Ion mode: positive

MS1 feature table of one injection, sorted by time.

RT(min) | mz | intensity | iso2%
12.55 | 141.991 | 2.1e1 | -
12.57 | 149.027 | 2.4e1 | -
12.57 | 243.890 | 1.4e1 | -
12.57 | 140.962 | 1.1e1 | -
12.57 | 140.999 | 2.7e1 | -
12.59 | 138.984 | 1.2e1 | -
12.59 | 130.013 | 9.1e0 | -
12.60 | 101.072 | 1.4e1 | -
12.60 | 117.963 | 9.5e0 | -
12.61 | 125.974 | 9.1e0 | -
12.62 | 179.001 | 1.1e1 | -
12.63 | 241.888 | 2.1e1 | -
12.63 | 128.958 | 1.8e1 | -
12.63 | 196.001 | 9.1e0 | -
12.63 | 165.990 | 1.8e1 | -
12.63 | 130.972 | 1.8e1 | -
12.63 | 100.016 | 1.3e1 | -
12.64 | 101.507 | 1.3e1 | -
12.64 | 429.324 | 1.1e1 | -
12.65 | 158.013 | 1.7e1 | -
12.67 | 112.522 | 2.1e1 | -
12.67 | 165.996 | 2.0e1 | -
12.67 | 523.364 | 1.8e1 | -
12.68 | 115.970 | 2.5e1 | -
12.69 | 141.988 | 3.1e1 | -
12.69 | 182.969 | 2.5e1 | -
12.69 | 149.030 | 1.9e1 | -
12.71 | 111.523 | 4.3e1 | -
12.72 | 125.971 | 1.6e1 | -
12.73 | 141.001 | 3.1e1 | -
12.73 | 154.977 | 2.3e1 | -
12.73 | 101.510 | 9.1e0 | -
12.74 | 130.969 | 1.7e1 | -
12.74 | 468.396 | 1.3e1 | -
12.75 | 101.076 | 1.4e1 | -
12.75 | 489.264 | 1.1e1 | -
12.77 | 158.968 | 4.2e1 | -
12.78 | 158.964 | 3.6e1 | -
12.78 | 115.968 | 3.1e1 | -
12.78 | 241.891 | 2.0e1 | -
12.78 | 178.991 | 1.0e1 | -
12.79 | 143.963 | 3.9e1 | -
12.79 | 158.007 | 1.1e1 | -
12.79 | 113.967 | 3.2e1 | -
12.79 | 145.961 | 1.7e1 | -
12.79 | 335.276 | 1.3e1 | -
12.80 | 141.990 | 2.3e1 | -
12.80 | 137.967 | 1.6e1 | -
12.80 | 223.989 | 1.5e1 | -
12.80 | 224.995 | 9.1e0 | -
12.81 | 313.909 | 1.0e1 | -
12.82 | 154.973 | 1.3e1 | -
12.83 | 141.961 | 2.8e1 | -
12.83 | 156.999 | 1.2e1 | -
12.83 | 313.913 | 9.1e0 | -
12.84 | 130.018 | 9.6e0 | -
12.84 | 100.963 | 9.1e0 | -
12.84 | 101.071 | 1.5e1 | -
12.85 | 137.971 | 1.3e1 | -
12.85 | 363.316 | 1.2e1 | -
12.86 | 394.364 | 9.1e0 | -
12.90 | 241.895 | 1.6e1 | -
12.90 | 178.996 | 1.0e1 | -
12.90 | 471.265 | 1.0e1 | -
12.91 | 130.973 | 9.7e0 | -
12.92 | 100.015 | 1.6e1 | -
12.93 | 184.991 | 4.9e1 | -
12.93 | 140.994 | 3.2e1 | -
12.93 | 101.075 | 1.4e1 | -
12.94 | 223.990 | 1.9e1 | -
12.94 | 473.347 | 1.0e1 | -
12.95 | 337.284 | 4.2e1 | -
12.95 | 117.966 | 1.5e1 | -
12.95 | 711.481 | 3.5e1 | -
12.95 | 101.509 | 1.2e1 | -
12.95 | 895.509 | 1.2e1 | -
12.95 | 271.092 | 1.0e1 | -
12.96 | 143.965 | 4.5e1 | -
12.96 | 142.993 | 1.4e1 | -
12.98 | 165.990 | 1.4e1 | -
12.98 | 117.962 | 1.0e1 | -
13.00 | 141.001 | 3.4e1 | -
13.00 | 145.959 | 2.0e1 | -
13.00 | 144.990 | 1.5e1 | -
13.01 | 158.008 | 1.4e1 | -
13.01 | 165.990 | 1.4e1 | -
13.01 | 125.970 | 1.6e1 | -
13.02 | 110.021 | 3.0e1 | -
13.02 | 182.966 | 2.4e1 | -
13.04 | 465.225 | 3.5e1 | -
13.04 | 100.961 | 9.1e0 | -
13.05 | 890.577 | 2.3e1 | -
13.05 | 101.073 | 1.5e1 | -
13.06 | 549.430 | 4.5e1 | -
13.06 | 711.474 | 3.5e1 | -
13.06 | 890.557 | 2.5e1 | -
13.06 | 466.221 | 2.2e1 | -
13.07 | 873.526 | 3.8e1 | -
13.07 | 466.731 | 1.0e1 | -
13.09 | 128.957 | 1.3e1 | -
13.10 | 549.421 | 2.9e1 | -
13.10 | 117.965 | 1.1e1 | -
13.10 | 467.213 | 9.6e0 | -
13.11 | 241.890 | 2.5e1 | -
13.11 | 256.924 | 1.1e1 | -
13.11 | 595.300 | 1.1e1 | -
13.12 | 184.989 | 5.1e1 | -
13.12 | 115.969 | 3.4e1 | -
13.12 | 112.520 | 3.1e1 | -
13.12 | 531.414 | 5.1e1 | -
13.12 | 385.302 | 1.1e1 | -
13.12 | 101.012 | 1.0e1 | -
13.14 | 158.970 | 3.3e1 | -
13.15 | 114.015 | 9.1e0 | -
13.16 | 100.015 | 1.6e1 | -
13.16 | 137.967 | 1.4e1 | -
13.16 | 284.918 | 1.3e1 | -
13.16 | 245.889 | 1.3e1 | -
13.16 | 313.918 | 1.2e1 | -
13.17 | 711.465 | 1.3e1 | -
13.19 | 140.967 | 1.3e1 | -
13.20 | 340.363 | 1.5e1 | -
13.20 | 429.322 | 1.0e1 | -
13.20 | 335.260 | 1.0e1 | -
13.21 | 117.959 | 1.3e1 | -
13.23 | 143.968 | 4.6e1 | -
13.23 | 138.980 | 1.5e1 | -
13.23 | 144.991 | 1.4e1 | -
13.23 | 817.520 | 1.3e1 | -
13.23 | 313.910 | 1.3e1 | -
13.25 | 141.963 | 3.2e1 | -
13.25 | 284.911 | 1.7e1 | -
13.25 | 114.021 | 1.0e1 | -
13.28 | 243.892 | 3.6e1 | -
13.28 | 117.964 | 1.0e1 | -
13.29 | 137.964 | 1.1e1 | -
13.30 | 182.971 | 3.4e1 | -
13.30 | 113.970 | 2.7e1 | -
13.30 | 138.985 | 1.1e1 | -
13.30 | 153.964 | 1.0e1 | -
13.31 | 353.271 | 2.8e1 | -
13.31 | 165.994 | 1.6e1 | -
13.32 | 142.994 | 1.7e1 | -
13.33 | 125.967 | 1.2e1 | -
13.34 | 138.979 | 1.6e1 | -
13.34 | 100.012 | 1.9e1 | -
13.34 | 117.960 | 1.2e1 | -
13.35 | 429.308 | 9.2e0 | -
13.36 | 141.990 | 3.1e1 | -
13.36 | 108.965 | 1.0e1 | -
13.37 | 186.982 | 3.6e1 | -
13.37 | 491.286 | 3.3e1 | -
13.37 | 353.278 | 2.9e1 | -
13.37 | 417.244 | 1.2e1 | -
13.39 | 154.977 | 1.7e1 | -
13.39 | 473.275 | 3.0e1 | -
13.39 | 113.968 | 2.5e1 | -
13.40 | 128.954 | 1.2e1 | -
13.43 | 158.966 | 2.8e1 | -
13.43 | 483.281 | 1.6e1 | -
13.45 | 141.000 | 3.4e1 | -
13.45 | 290.617 | 1.3e1 | -
13.45 | 284.914 | 1.2e1 | -
13.45 | 484.273 | 1.1e1 | -
13.45 | 335.281 | 1.0e1 | -
13.45 | 541.189 | 9.1e0 | -
13.46 | 505.259 | 2.9e1 | -
13.46 | 241.892 | 2.2e1 | -
13.47 | 165.993 | 2.0e1 | -
13.47 | 154.974 | 1.7e1 | -
13.48 | 165.989 | 1.7e1 | -
13.48 | 101.011 | 1.2e1 | -
13.49 | 186.982 | 3.8e1 | -
13.50 | 465.264 | 3.6e1 | -
13.50 | 337.283 | 3.5e1 | -
13.50 | 112.520 | 2.8e1 | -
13.51 | 491.278 | 2.8e1 | -
13.51 | 447.256 | 2.5e1 | -
13.52 | 539.190 | 2.7e1 | -
13.53 | 113.018 | 3.1e1 | -
13.53 | 223.993 | 2.5e1 | -
13.53 | 245.886 | 1.8e1 | -
13.53 | 466.271 | 1.1e1 | -
13.54 | 510.289 | 1.1e1 | -
13.55 | 141.001 | 3.5e1 | -
13.55 | 539.199 | 2.6e1 | -
13.55 | 140.960 | 1.2e1 | -
13.56 | 156.998 | 1.5e1 | -
13.56 | 487.371 | 9.3e0 | -
13.56 | 158.968 | 2.5e1 | -
13.56 | 101.074 | 1.7e1 | -
13.58 | 158.006 | 9.1e0 | -
13.59 | 447.262 | 2.4e1 | -
13.59 | 117.966 | 1.6e1 | -
13.59 | 144.981 | 1.1e1 | -
13.61 | 302.981 | 1.4e1 | -
13.61 | 541.200 | 1.3e1 | -
13.62 | 117.963 | 1.4e1 | -
13.62 | 128.954 | 1.3e1 | -
13.62 | 137.965 | 1.1e1 | -
13.63 | 101.509 | 1.1e1 | -
13.63 | 100.962 | 9.1e0 | -
13.64 | 115.969 | 3.0e1 | -
13.65 | 417.251 | 1.2e1 | -
13.66 | 258.912 | 9.1e0 | -
13.67 | 491.284 | 2.6e1 | -
13.67 | 141.963 | 2.5e1 | -
13.68 | 465.259 | 3.2e1 | -
13.69 | 790.588 | 1.3e1 | -
13.70 | 465.267 | 3.0e1 | -
13.71 | 156.993 | 9.1e0 | -
13.72 | 571.479 | 1.0e1 | -
13.74 | 223.994 | 2.2e1 | -
13.75 | 101.072 | 2.2e1 | -
13.75 | 505.260 | 1.6e1 | -
13.76 | 182.193 | 9.1e0 | -
13.77 | 243.888 | 3.8e1 | -
13.77 | 524.374 | 2.1e1 | -
13.77 | 245.888 | 1.9e1 | -
13.77 | 114.018 | 1.4e1 | -
13.77 | 138.979 | 1.2e1 | -
13.77 | 834.629 | 1.0e1 | -
13.78 | 141.003 | 2.9e1 | -
13.78 | 110.020 | 2.8e1 | -
13.78 | 408.365 | 1.3e1 | -
13.78 | 284.919 | 1.3e1 | -
13.79 | 243.894 | 3.3e1 | -
13.79 | 337.283 | 2.2e1 | -
13.80 | 186.985 | 3.0e1 | -
13.80 | 790.596 | 1.2e1 | -
13.80 | 101.511 | 1.0e1 | -
13.81 | 165.993 | 2.0e1 | -
13.81 | 751.536 | 1.0e1 | -
13.82 | 746.572 | 1.4e1 | -
13.83 | 539.198 | 2.0e1 | -
13.84 | 145.960 | 2.7e1 | -
13.84 | 417.253 | 1.5e1 | -
13.84 | 312.269 | 1.4e1 | -
13.84 | 137.970 | 1.1e1 | -
13.85 | 746.550 | 1.4e1 | -
13.86 | 115.967 | 3.2e1 | -
13.86 | 113.966 | 2.1e1 | -
13.89 | 141.963 | 2.6e1 | -
13.89 | 302.984 | 1.2e1 | -
13.89 | 465.274 | 1.7e1 | -
13.89 | 702.534 | 1.4e1 | -
13.89 | 438.391 | 1.0e1 | -
13.89 | 573.509 | 9.1e0 | -
13.90 | 100.012 | 1.4e1 | -
13.90 | 417.242 | 1.3e1 | -
13.90 | 125.977 | 9.1e0 | -
13.91 | 182.968 | 3.6e1 | -
13.91 | 245.884 | 2.1e1 | -
13.92 | 186.985 | 3.3e1 | -
13.92 | 337.289 | 9.1e0 | -
13.93 | 115.969 | 3.2e1 | -
13.93 | 154.973 | 1.4e1 | -
13.93 | 790.597 | 9.1e0 | -
13.93 | 153.964 | 9.1e0 | -
13.94 | 243.890 | 3.6e1 | -
13.95 | 141.986 | 4.2e1 | -
13.95 | 101.509 | 1.4e1 | -
13.97 | 114.020 | 9.1e0 | -
13.98 | 100.014 | 2.1e1 | -
13.98 | 538.514 | 9.1e0 | -
13.99 | 137.969 | 1.1e1 | -
13.99 | 614.491 | 9.1e0 | -
14.00 | 101.070 | 2.4e1 | -
14.01 | 284.913 | 2.0e1 | -
14.01 | 144.988 | 1.2e1 | -
14.02 | 494.823 | 9.3e0 | -
14.03 | 599.427 | 1.1e1 | -
14.04 | 245.890 | 2.3e1 | -
14.04 | 223.995 | 2.3e1 | -
14.05 | 182.968 | 4.1e1 | -
14.05 | 417.251 | 1.5e1 | -
14.05 | 399.314 | 1.0e1 | -
14.05 | 141.984 | 4.0e1 | -
14.05 | 165.996 | 1.9e1 | -
14.05 | 113.971 | 1.5e1 | -
14.06 | 243.886 | 4.2e1 | -
14.06 | 158.965 | 2.0e1 | -
14.07 | 101.507 | 1.3e1 | -
14.08 | 140.999 | 4.5e1 | -
14.08 | 141.989 | 3.2e1 | -
14.08 | 487.368 | 1.0e1 | -
14.09 | 245.886 | 2.2e1 | -
14.09 | 839.537 | 1.6e1 | -
14.10 | 746.563 | 1.4e1 | -
14.10 | 571.491 | 1.3e1 | -
14.11 | 100.014 | 1.6e1 | -
14.12 | 284.914 | 2.1e1 | -
14.12 | 117.964 | 1.6e1 | -
14.12 | 114.015 | 1.1e1 | -
14.13 | 101.012 | 1.1e1 | -
14.15 | 223.993 | 2.5e1 | -
14.15 | 241.894 | 2.1e1 | -
14.16 | 335.157 | 4.7e1 | -
14.16 | 100.013 | 1.6e1 | -
14.16 | 138.988 | 1.3e1 | -
14.16 | 244.889 | 1.0e1 | -
14.16 | 182.194 | 9.1e0 | -
14.16 | 141.988 | 3.8e1 | -
14.17 | 158.971 | 2.1e1 | -
14.17 | 101.509 | 1.3e1 | -
14.18 | 142.996 | 2.5e1 | -
14.18 | 336.306 | 1.0e1 | -
14.19 | 112.520 | 3.1e1 | -
14.19 | 273.079 | 1.1e1 | -
14.20 | 813.392 | 1.7e1 | -
14.21 | 599.429 | 1.5e1 | -
14.21 | 743.526 | 9.7e0 | -
14.23 | 550.425 | 4.3e1 | -
14.23 | 165.995 | 1.6e1 | -
14.23 | 137.969 | 9.1e0 | -
14.24 | 385.197 | 3.9e1 | -
14.25 | 740.425 | 2.3e1 | -
14.25 | 739.430 | 2.0e1 | -
14.25 | 749.436 | 1.4e1 | -
14.25 | 286.907 | 1.1e1 | -
14.25 | 114.016 | 1.0e1 | -
14.26 | 182.193 | 9.1e0 | -
14.27 | 271.095 | 4.6e1 | -
14.27 | 182.967 | 3.2e1 | -
14.27 | 271.196 | 2.5e1 | -
14.27 | 814.409 | 1.8e1 | -
14.27 | 815.402 | 1.3e1 | -
14.27 | 526.446 | 1.0e1 | -
14.27 | 616.418 | 3.2e1 | -
14.27 | 693.474 | 2.4e1 | -
14.28 | 615.415 | 3.0e1 | -
14.28 | 433.246 | 2.9e1 | -
14.28 | 673.423 | 1.0e1 | -
14.29 | 599.414 | 4.5e1 | -
14.29 | 541.190 | 4.1e1 | -
14.29 | 729.515 | 2.3e1 | -
14.29 | 355.290 | 1.6e1 | -
14.29 | 625.832 | 1.6e1 | -
14.29 | 484.282 | 1.0e1 | -
14.30 | 165.990 | 1.5e1 | -
14.30 | 114.020 | 1.3e1 | -
14.31 | 263.241 | 2.8e1 | -
14.32 | 540.198 | 2.8e1 | -
14.32 | 573.395 | 1.5e1 | -
14.32 | 138.979 | 1.1e1 | -
14.32 | 290.618 | 2.8e1 | -
14.32 | 615.405 | 2.7e1 | -
14.32 | 526.537 | 9.4e0 | -
14.33 | 245.888 | 2.2e1 | -
14.33 | 537.201 | 2.1e1 | -
14.33 | 506.268 | 2.0e1 | -
14.33 | 622.640 | 1.3e1 | -
14.34 | 571.474 | 1.4e1 | -
14.35 | 186.982 | 3.4e1 | -
14.35 | 241.894 | 1.7e1 | -
14.36 | 112.519 | 3.4e1 | -
14.36 | 182.964 | 3.2e1 | -
14.36 | 182.198 | 1.2e1 | -
14.37 | 965.534 | 1.8e1 | -
14.37 | 496.432 | 1.2e1 | -
14.37 | 570.458 | 1.1e1 | -
14.37 | 594.612 | 1.1e1 | -
14.37 | 154.976 | 9.3e0 | -
14.38 | 290.612 | 2.8e1 | -
14.38 | 639.123 | 2.1e1 | -
14.38 | 839.501 | 1.4e1 | -
14.38 | 101.009 | 9.1e0 | -
14.39 | 271.101 | 4.0e1 | -
14.39 | 270.600 | 1.8e1 | -
14.39 | 966.535 | 1.2e1 | -
14.39 | 554.565 | 1.1e1 | -
14.39 | 582.610 | 9.1e0 | -
14.40 | 284.921 | 2.0e1 | -
14.40 | 467.266 | 1.8e1 | -
14.40 | 142.995 | 1.8e1 | -
14.41 | 536.524 | 9.1e0 | -
14.42 | 483.281 | 4.1e1 | -
14.42 | 302.982 | 1.8e1 | -
14.42 | 422.392 | 1.1e1 | -
14.42 | 291.616 | 1.0e1 | -
14.43 | 138.980 | 1.6e1 | -
14.43 | 604.581 | 1.3e1 | -
14.43 | 778.554 | 1.1e1 | -
14.43 | 506.471 | 1.0e1 | -
14.44 | 541.199 | 3.9e1 | -
14.44 | 290.615 | 2.4e1 | -
14.44 | 312.264 | 2.1e1 | -
14.44 | 578.194 | 1.8e1 | -
14.44 | 685.115 | 1.6e1 | -
14.44 | 291.609 | 1.4e1 | -
14.44 | 658.614 | 1.0e1 | -
14.44 | 526.445 | 9.5e0 | -
14.44 | 113.518 | 9.1e0 | -
14.45 | 520.493 | 1.0e1 | -
14.45 | 478.455 | 9.1e0 | -
14.46 | 504.467 | 1.1e1 | -
14.46 | 101.012 | 1.0e1 | -
14.46 | 538.540 | 1.0e1 | -
14.47 | 467.278 | 1.7e1 | -
14.47 | 524.519 | 1.1e1 | -
